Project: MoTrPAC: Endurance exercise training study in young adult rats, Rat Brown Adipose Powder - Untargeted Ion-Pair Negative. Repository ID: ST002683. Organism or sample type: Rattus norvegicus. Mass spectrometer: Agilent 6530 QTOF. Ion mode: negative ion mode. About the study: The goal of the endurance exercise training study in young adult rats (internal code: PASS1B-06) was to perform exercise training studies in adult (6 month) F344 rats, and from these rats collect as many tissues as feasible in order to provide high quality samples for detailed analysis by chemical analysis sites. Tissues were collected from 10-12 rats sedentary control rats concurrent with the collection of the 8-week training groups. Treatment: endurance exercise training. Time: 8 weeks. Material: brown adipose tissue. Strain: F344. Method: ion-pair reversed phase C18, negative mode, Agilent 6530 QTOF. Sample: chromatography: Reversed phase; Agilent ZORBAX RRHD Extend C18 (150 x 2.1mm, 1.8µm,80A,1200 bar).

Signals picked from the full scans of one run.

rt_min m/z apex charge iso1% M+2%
16.83 636.336 2.3e4 1 34 12
16.85 614.354 1.2e5 1 36 9
16.85 551.358 8.3e4 1 37 7
16.85 283.264 5.2e4 1 19 3
16.85 721.313 1.4e4 1 37 10
16.93 640.370 2.8e4 1 37 9
16.93 577.374 1.9e4 1 39 8
17.03 589.517 5.6e4 - - -
17.08 283.264 2.2e6 1 19 2
17.08 567.536 1.2e5 1 42 9
17.08 368.242 1.0e5 1 21 -
17.08 365.267 9.2e4 1 24 3
17.08 951.896 3.1e4 1 76 -
17.08 590.521 2.3e4 1 23 -
17.08 450.245 1.3e4 1 27 -
17.16 309.281 4.8e5 1 23 3
17.16 394.258 3.0e4 1 22 6
17.16 391.284 2.9e4 1 24 6
17.16 977.913 1.3e4 1 82 41
17.41 297.280 3.6e4 1 20 -
